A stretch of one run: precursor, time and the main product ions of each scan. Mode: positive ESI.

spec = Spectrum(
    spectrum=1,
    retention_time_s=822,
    mzs=[552.6000, 611.4000, 548.7000, 552.1000, 473.5000, 796.6000, 735.0000, 878.6000, 483.6000, 560.8000, 678.7000, 509.4000, 545.3000, 914.4000, 760.8000, 842.7000, 803.7000, 904.3000],
    intensities=[100.0, 46.5, 46.5, 33.8, 28.3, 28.3, 28.3, 28.3, 28.2, 28.2, 28.2, 28.2, 28.2, 28.2, 28.2, 28.2, 28.1, 28.1]
)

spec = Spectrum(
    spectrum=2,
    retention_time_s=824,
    mzs=[552.4000, 638.2000, 626.4000, 811.5000, 654.1000, 700.1000, 628.3000, 592.5000, 869.4000, 567.9000, 664.2000, 905.3000, 556.6000, 469.3000, 530.9000, 588.0000, 807.7000, 679.7000],
    intensities=[100.0, 23.5, 22.2, 19.4, 16.8, 16.8, 16.8, 16.8, 16.8, 16.7, 16.7, 16.7, 16.7, 16.7, 16.7, 16.7, 16.7, 16.7]
)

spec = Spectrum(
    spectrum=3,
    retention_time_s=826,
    mzs=[552.5000, 578.6000, 553.6000, 672.4000, 634.4000, 516.6000, 624.2000, 696.0000, 526.7000, 455.0000, 721.7000, 870.7000, 731.9000, 480.8000, 614.0000, 829.3000, 502.0000, 706.1000],
    intensities=[100.0, 37.1, 35.0, 28.9, 21.8, 21.8, 21.7, 21.7, 21.7, 21.6, 21.6, 21.6, 21.6, 21.6, 21.6, 21.6, 21.5, 21.5]
)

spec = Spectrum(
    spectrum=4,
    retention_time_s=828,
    mzs=[552.6000, 611.6000, 815.0000, 779.1000, 645.6000, 789.2000, 538.0000, 635.5000, 830.5000, 481.8000, 599.7000, 502.1000, 691.8000, 840.5000, 573.9000, 661.4000, 727.6000, 753.4000],
    intensities=[100.0, 47.7, 45.7, 45.6, 45.4, 45.3, 45.3, 45.3, 45.3, 45.2, 45.2, 45.1, 45.1, 45.1, 45.1, 45.1, 45.0, 45.0]
)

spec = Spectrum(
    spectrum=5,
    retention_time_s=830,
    mzs=[552.7000, 622.0000, 601.3000, 933.8000, 872.2000, 898.0000, 692.9000, 862.1000, 513.8000, 544.0000, 549.4000, 919.3000, 533.9000, 605.6000, 657.0000, 764.6000, 836.4000, 508.2000],
    intensities=[100.0, 58.2, 45.7, 36.2, 36.0, 36.0, 36.0, 36.0, 36.0, 36.0, 35.9, 35.9, 35.9, 35.9, 35.8, 35.8, 35.8, 35.8]
)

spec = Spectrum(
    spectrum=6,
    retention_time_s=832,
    mzs=[552.7000, 663.0000, 519.5000, 878.3000, 903.9000, 939.9000, 483.6000, 545.2000, 457.9000, 555.3000, 842.4000, 688.7000, 453.4000, 806.6000, 627.1000, 832.2000, 745.0000, 868.1000],
    intensities=[100.0, 35.6, 35.4, 35.4, 35.4, 35.3, 35.2, 35.2, 35.2, 35.1, 35.1, 35.0, 35.0, 35.0, 34.9, 34.9, 34.9, 34.9]
)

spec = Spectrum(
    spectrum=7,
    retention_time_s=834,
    mzs=[552.7000, 567.7000, 853.7000, 720.3000, 756.2000, 792.1000, 469.1000, 781.9000, 684.5000, 843.5000, 576.8000, 915.3000, 530.7000, 602.5000, 648.6000, 658.8000, 505.0000, 694.6000],
    intensities=[100.0, 63.5, 58.0, 57.9, 57.7, 57.7, 57.6, 57.6, 57.5, 57.4, 57.4, 57.4, 57.2, 57.2, 57.2, 57.2, 57.1, 57.1]
)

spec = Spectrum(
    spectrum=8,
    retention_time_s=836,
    mzs=[552.4000, 659.9000, 864.9000, 900.8000, 480.6000, 490.7000, 695.8000, 839.3000, 634.2000, 731.7000, 588.1000, 803.4000, 829.1000, 875.1000, 911.0000, 926.5000, 562.4000, 527.7000],
    intensities=[100.0, 60.8, 60.6, 60.6, 60.5, 60.5, 60.5, 60.4, 60.3, 60.3, 60.3, 60.3, 60.2, 60.2, 60.2, 60.1, 60.0, 59.9]
)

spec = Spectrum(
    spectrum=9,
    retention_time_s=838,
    mzs=[554.2000, 552.6000, 626.0000, 625.1000, 743.0000, 502.0000, 697.0000, 456.0000, 527.7000, 661.1000, 589.2000, 507.4000, 563.6000, 804.6000, 778.9000, 912.2000, 615.1000, 840.5000],
    intensities=[100.0, 88.7, 79.4, 70.0, 69.8, 69.7, 69.7, 69.7, 69.6, 69.6, 69.5, 69.4, 69.4, 69.4, 69.3, 69.3, 69.3, 69.2]
)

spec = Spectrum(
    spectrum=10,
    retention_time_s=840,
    mzs=[552.3000, 553.1000, 573.7000, 528.6000, 923.5000, 708.0000, 626.1000, 805.6000, 733.7000, 492.8000, 534.3000, 744.0000, 769.6000, 887.6000, 851.6000, 538.8000, 779.8000, 662.0000],
    intensities=[100.0, 64.8, 60.0, 39.5, 39.5, 39.3, 39.2, 39.2, 39.1, 39.1, 39.1, 39.1, 39.1, 39.1, 39.0, 39.0, 39.0, 38.9]
)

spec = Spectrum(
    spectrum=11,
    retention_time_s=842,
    mzs=[552.3000, 851.9000, 750.9000, 458.0000, 647.5000, 657.7000, 862.9000, 888.6000, 575.8000, 611.7000, 621.8000, 827.0000, 683.5000, 504.0000, 529.7000, 565.6000, 837.1000, 468.1000],
    intensities=[100.0, 93.8, 92.1, 63.9, 63.9, 63.9, 63.8, 63.8, 63.7, 63.7, 63.7, 63.5, 63.4, 63.4, 63.4, 63.4, 63.4, 63.3]
)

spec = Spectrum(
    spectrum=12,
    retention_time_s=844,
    mzs=[552.3000, 740.6000, 561.3000, 925.0000, 828.0000, 551.1000, 730.5000, 489.5000, 658.8000, 945.8000, 838.1000, 535.6000, 704.9000, 935.6000, 771.9000, 597.2000, 756.2000, 792.1000],
    intensities=[100.0, 85.4, 60.8, 60.6, 60.1, 60.1, 60.0, 60.0, 59.9, 59.9, 59.8, 59.7, 59.7, 59.7, 59.6, 59.6, 59.6, 59.5]
)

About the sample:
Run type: blank
Method: P264 scan
Title: Glucose-6-phosphate-dehydrogenase on old peroxisomes maintains self-renewal of epithelial stem cells after asymmetric cell division
Accession: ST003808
